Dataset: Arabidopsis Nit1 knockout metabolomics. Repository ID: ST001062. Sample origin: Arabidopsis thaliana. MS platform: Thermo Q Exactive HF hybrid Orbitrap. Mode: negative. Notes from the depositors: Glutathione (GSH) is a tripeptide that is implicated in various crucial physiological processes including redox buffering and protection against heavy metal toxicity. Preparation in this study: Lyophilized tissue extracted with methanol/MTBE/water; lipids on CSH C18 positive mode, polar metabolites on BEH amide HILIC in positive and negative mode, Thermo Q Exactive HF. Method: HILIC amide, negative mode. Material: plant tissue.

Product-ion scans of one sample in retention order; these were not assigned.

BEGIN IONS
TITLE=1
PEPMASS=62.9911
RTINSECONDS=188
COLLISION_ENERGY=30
62.9841 100
62.9910 31
END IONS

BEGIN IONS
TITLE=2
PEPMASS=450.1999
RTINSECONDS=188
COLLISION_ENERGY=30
61.9870 100
63.9913 5
END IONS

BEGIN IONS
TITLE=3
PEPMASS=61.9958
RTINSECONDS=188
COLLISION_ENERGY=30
61.9870 100
END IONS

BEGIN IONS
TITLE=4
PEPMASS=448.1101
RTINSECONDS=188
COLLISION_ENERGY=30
61.9870 100
END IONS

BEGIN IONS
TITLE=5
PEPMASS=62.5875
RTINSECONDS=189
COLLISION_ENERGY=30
61.9869 100
62.9839 3
62.9910 1
END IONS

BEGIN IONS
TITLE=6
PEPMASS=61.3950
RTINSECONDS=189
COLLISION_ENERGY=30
61.3952 100
61.8527 16
END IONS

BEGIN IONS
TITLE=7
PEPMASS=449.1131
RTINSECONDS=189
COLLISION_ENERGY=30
61.9870 100
END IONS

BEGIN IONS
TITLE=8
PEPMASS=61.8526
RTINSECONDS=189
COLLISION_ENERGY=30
61.9870 100
END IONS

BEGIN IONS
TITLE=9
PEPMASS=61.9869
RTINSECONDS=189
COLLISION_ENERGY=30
61.9870 100
END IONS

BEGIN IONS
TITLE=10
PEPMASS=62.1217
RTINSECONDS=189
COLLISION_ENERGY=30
61.9870 100
END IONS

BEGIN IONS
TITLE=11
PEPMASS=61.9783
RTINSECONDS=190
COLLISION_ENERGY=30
61.9870 100
END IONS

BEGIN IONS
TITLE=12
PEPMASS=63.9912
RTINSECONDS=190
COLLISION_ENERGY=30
63.9913 100
END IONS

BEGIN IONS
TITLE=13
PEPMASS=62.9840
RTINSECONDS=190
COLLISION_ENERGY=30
62.9841 100
62.9910 30
END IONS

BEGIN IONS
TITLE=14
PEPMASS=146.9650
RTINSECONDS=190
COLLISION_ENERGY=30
61.9870 100
END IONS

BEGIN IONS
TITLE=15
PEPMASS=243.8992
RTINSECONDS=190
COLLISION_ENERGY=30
61.9870 100
103.9192 2
151.9133 3
197.9060 45
215.9208 2
243.8994 43
END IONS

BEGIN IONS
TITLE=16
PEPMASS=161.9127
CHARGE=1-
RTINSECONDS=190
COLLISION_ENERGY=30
61.9870 5
115.9196 100
161.9128 30
END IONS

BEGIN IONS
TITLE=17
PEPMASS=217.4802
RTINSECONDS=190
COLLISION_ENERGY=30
63.3204 48
82.9300 41
85.0283 100
100.1588 39
102.1485 51
120.5650 46
124.8896 48
END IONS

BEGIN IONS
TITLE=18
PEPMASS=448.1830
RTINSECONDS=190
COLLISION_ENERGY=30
61.9870 100
END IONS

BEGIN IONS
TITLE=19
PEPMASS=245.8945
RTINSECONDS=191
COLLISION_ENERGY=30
61.9870 100
153.9078 2
199.9013 38
245.8948 33
END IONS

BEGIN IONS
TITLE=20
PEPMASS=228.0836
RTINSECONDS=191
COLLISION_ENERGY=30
61.9870 100
END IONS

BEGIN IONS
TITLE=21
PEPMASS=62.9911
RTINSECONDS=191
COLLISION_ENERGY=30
62.9841 100
62.9909 29
END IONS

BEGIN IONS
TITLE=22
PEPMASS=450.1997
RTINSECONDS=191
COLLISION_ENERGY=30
61.9870 100
63.9913 5
END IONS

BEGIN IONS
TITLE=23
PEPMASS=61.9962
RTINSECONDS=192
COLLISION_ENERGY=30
61.9870 100
END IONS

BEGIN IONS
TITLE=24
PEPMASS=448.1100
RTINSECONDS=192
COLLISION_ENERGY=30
61.9870 100
END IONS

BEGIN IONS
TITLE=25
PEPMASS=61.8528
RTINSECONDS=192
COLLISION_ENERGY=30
61.9870 100
END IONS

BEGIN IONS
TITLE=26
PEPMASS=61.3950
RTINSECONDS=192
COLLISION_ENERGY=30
61.3952 97
61.5783 25
61.5903 18
61.8524 100
END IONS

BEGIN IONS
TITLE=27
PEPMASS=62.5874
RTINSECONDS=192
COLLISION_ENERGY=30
61.9869 100
62.9839 3
62.9910 1
END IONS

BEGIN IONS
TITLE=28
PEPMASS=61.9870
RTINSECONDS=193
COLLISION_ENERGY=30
61.9870 100
END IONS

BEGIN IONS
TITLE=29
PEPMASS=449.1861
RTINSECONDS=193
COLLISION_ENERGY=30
61.9870 100
END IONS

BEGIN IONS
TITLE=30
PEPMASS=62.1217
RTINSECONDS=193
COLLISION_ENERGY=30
61.9870 100
END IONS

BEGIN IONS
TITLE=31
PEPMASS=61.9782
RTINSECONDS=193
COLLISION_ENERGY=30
61.9870 100
END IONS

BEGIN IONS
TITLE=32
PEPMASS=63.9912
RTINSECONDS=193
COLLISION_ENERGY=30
63.9913 100
END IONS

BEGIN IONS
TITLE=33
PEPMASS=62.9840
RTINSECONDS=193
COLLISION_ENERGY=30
62.9841 100
62.9910 30
END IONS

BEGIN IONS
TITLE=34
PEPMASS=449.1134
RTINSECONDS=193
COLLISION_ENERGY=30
61.9870 100
END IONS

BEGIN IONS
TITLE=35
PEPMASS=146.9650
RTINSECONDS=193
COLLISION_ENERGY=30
61.9870 100
END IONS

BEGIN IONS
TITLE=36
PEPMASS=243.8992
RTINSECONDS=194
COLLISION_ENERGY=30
61.9870 100
103.9190 2
151.9131 3
197.9060 42
215.9199 2
243.8993 43
END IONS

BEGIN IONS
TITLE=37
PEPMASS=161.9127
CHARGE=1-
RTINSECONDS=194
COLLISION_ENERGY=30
61.9870 4
115.9196 100
161.9128 30
END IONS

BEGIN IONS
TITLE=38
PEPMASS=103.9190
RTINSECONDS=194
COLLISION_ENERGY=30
103.8989 1
103.9190 100
END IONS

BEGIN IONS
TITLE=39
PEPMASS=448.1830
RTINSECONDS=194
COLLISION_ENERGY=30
61.9870 100
END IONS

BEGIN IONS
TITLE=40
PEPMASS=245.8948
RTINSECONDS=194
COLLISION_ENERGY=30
61.9870 100
199.9013 39
245.8949 39
END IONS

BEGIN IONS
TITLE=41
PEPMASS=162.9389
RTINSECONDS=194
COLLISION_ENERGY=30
61.9870 100
116.9197 28
END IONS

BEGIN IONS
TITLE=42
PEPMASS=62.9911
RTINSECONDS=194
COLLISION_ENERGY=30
62.9841 100
62.9909 31
END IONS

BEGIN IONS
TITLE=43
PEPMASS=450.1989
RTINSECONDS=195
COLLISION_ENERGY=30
61.9870 100
63.9913 5
END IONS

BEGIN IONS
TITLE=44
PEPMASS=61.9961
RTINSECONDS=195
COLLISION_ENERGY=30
61.9870 100
END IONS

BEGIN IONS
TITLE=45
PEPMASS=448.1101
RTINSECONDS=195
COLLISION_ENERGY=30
61.9870 100
END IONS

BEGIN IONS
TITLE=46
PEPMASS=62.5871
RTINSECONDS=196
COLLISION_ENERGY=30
61.9869 100
62.9839 3
62.9910 1
END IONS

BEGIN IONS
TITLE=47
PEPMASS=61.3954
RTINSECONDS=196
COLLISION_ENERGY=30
61.3931 55
61.3973 49
61.5783 35
61.8529 100
END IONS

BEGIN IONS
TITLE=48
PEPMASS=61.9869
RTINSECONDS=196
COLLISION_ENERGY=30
61.9870 100
END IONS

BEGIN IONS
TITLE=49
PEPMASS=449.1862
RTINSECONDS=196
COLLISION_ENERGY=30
61.9870 100
62.9841 2
END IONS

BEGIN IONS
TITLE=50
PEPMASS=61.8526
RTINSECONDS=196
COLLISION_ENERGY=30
61.9870 100
END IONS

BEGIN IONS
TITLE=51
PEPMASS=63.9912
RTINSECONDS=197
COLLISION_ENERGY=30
63.9913 100
END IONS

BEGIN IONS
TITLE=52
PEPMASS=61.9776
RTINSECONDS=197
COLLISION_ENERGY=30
61.9870 100
END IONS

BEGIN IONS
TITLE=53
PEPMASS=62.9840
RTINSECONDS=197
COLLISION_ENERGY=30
62.9841 100
62.9910 31
END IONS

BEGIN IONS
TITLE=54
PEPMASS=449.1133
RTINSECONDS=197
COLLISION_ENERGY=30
61.9870 100
END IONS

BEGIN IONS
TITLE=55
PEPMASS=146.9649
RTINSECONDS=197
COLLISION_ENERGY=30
61.9870 100
END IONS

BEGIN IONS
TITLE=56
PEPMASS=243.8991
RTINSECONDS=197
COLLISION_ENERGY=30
61.9870 100
103.9190 2
151.9132 2
197.9060 44
243.8994 40
END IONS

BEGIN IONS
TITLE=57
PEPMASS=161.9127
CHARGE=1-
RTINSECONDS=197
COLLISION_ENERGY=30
61.9870 4
115.9196 100
161.9128 29
END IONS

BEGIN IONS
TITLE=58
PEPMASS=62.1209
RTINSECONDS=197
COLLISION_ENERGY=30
61.9870 100
END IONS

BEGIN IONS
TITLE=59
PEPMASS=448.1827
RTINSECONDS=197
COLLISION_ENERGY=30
61.9870 100
END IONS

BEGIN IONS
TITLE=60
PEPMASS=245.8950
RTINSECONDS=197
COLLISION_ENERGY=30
61.9870 100
199.9013 40
245.8948 38
END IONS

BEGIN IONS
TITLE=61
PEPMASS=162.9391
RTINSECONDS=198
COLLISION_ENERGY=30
61.9870 100
116.9197 24
END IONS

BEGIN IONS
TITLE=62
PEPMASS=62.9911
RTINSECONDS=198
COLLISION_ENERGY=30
62.9841 100
62.9908 30
END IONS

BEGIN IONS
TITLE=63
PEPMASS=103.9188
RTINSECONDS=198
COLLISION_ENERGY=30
87.9238 1
103.9191 100
END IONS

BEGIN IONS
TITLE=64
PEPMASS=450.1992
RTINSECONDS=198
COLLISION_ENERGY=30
61.9870 100
63.9913 5
END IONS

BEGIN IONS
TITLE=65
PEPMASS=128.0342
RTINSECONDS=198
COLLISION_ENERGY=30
121.2027 1
128.0343 100
END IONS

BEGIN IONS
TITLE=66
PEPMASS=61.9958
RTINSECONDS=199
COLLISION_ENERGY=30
61.9870 100
END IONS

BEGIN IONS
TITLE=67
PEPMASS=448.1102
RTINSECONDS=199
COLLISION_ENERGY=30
61.9870 100
END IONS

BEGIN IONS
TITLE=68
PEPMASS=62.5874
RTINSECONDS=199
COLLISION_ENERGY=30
61.9870 100
62.9840 3
62.9910 1
END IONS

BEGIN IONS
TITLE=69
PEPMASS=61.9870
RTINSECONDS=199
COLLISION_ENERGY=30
61.9870 100
END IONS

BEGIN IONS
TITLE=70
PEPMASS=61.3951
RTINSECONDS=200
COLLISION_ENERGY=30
61.3953 100
61.4206 11
61.5780 28
61.8530 83
END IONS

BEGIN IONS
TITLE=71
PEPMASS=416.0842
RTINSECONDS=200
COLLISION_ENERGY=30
61.9870 100
END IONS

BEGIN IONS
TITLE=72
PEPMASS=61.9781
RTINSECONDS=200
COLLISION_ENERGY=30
61.9870 100
END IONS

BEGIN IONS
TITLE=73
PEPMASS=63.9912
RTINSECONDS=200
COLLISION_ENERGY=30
63.9913 100
END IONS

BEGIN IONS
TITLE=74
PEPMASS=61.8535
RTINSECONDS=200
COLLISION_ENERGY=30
61.9870 100
END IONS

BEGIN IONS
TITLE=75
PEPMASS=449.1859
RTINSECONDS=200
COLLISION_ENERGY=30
61.9870 100
62.9841 2
END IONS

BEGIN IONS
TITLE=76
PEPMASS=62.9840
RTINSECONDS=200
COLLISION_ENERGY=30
62.9841 100
62.9911 31
END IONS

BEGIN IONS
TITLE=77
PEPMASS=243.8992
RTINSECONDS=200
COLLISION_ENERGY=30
61.9870 100
151.9131 2
197.9060 46
215.9197 2
243.8994 44
END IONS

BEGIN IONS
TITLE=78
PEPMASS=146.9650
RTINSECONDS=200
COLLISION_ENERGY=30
61.9870 100
END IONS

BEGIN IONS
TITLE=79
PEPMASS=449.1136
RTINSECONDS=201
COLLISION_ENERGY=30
61.9870 100
END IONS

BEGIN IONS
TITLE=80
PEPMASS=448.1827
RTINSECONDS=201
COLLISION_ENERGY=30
61.9870 100
END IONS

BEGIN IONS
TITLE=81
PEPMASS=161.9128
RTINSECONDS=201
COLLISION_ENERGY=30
61.9871 4
115.9196 100
161.9128 30
END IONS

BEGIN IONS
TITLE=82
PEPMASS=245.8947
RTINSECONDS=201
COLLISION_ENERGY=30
61.9870 100
153.9079 2
199.9013 38
245.8948 34
END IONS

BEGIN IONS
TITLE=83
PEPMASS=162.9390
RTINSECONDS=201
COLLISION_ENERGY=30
61.9870 100
116.9197 24
END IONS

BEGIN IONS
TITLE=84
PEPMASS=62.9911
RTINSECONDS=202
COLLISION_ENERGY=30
62.9841 100
62.9909 30
END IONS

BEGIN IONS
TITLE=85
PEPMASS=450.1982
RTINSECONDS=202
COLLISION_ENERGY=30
61.9870 100
63.9913 8
END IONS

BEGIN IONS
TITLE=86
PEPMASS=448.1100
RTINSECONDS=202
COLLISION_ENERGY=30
61.9870 100
END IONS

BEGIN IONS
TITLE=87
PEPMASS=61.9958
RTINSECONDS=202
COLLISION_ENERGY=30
61.9870 100
END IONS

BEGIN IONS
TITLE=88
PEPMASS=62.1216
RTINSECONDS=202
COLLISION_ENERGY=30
61.9870 100
END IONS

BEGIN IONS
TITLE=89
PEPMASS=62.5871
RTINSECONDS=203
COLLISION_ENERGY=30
61.9869 100
62.9839 3
62.9910 1
END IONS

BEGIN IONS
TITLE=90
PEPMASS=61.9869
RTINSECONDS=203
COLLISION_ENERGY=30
61.9870 100
END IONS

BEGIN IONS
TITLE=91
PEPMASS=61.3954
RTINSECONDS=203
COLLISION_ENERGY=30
61.3952 61
61.5800 17
61.8522 100
END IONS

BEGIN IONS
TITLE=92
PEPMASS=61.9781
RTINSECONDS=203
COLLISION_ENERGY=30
61.9870 100
END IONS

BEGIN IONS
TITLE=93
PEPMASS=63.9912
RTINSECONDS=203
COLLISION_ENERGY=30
63.9913 100
END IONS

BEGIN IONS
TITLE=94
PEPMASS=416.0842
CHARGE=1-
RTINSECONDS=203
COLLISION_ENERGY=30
61.9870 100
END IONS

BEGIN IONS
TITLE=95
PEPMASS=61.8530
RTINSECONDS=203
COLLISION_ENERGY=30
61.9870 100
END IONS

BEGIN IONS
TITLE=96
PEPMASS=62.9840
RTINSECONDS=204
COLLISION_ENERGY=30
62.9841 100
62.9910 31
END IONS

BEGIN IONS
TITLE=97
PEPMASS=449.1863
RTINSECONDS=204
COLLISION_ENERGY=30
61.9870 100
62.9840 2
END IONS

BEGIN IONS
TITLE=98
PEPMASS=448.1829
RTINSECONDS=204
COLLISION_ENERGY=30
61.9870 100
END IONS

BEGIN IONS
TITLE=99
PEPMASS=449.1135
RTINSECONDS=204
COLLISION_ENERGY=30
61.9870 100
END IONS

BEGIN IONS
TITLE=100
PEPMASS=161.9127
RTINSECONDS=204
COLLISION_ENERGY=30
61.9871 4
115.9196 100
161.9128 29
END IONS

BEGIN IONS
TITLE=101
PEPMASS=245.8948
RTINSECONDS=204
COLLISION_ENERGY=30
61.9870 100
199.9013 41
245.8949 36
END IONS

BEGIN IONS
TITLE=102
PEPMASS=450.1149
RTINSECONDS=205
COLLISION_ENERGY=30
61.9870 100
63.9913 11
END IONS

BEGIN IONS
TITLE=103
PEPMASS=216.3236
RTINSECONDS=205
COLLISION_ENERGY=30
55.0273 49
124.8903 100
188.8945 78
191.2280 66
204.2148 44
END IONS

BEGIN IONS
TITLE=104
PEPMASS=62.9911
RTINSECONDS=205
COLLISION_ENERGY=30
62.9841 100
62.9909 30
END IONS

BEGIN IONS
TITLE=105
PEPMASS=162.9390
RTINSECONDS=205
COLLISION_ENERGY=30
61.9870 100
116.9197 30
END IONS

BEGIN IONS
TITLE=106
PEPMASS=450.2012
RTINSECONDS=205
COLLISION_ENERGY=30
61.9870 100
63.9913 11
END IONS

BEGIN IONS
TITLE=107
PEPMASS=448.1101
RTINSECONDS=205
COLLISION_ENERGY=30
61.9870 100
END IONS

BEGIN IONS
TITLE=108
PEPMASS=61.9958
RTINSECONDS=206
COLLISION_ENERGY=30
61.9870 100
END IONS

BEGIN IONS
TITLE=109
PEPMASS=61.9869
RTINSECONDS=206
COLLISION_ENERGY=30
61.9870 100
END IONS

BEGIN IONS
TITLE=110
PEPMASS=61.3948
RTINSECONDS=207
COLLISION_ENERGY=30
61.3943 100
61.5784 30
61.8519 15
END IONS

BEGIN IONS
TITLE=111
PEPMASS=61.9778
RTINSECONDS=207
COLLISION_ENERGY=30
61.9870 100
END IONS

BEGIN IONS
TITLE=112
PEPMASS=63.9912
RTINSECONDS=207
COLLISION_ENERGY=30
63.9913 100
END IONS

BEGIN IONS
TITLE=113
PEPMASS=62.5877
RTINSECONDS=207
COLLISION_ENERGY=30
61.9869 100
62.9839 3
62.9910 1
END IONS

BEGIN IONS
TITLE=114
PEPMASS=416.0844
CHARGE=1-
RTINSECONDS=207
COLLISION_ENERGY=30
61.9871 100
END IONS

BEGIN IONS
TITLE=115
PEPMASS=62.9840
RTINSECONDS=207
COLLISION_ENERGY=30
62.9841 100
62.9910 30
END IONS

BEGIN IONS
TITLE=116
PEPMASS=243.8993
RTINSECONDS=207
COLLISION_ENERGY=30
61.9870 100
103.9191 2
151.9128 3
197.9060 42
243.8994 39
END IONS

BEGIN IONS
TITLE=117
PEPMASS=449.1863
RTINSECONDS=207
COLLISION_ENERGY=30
61.9870 100
END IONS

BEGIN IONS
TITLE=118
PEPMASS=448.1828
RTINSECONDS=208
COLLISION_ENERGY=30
61.9870 100
END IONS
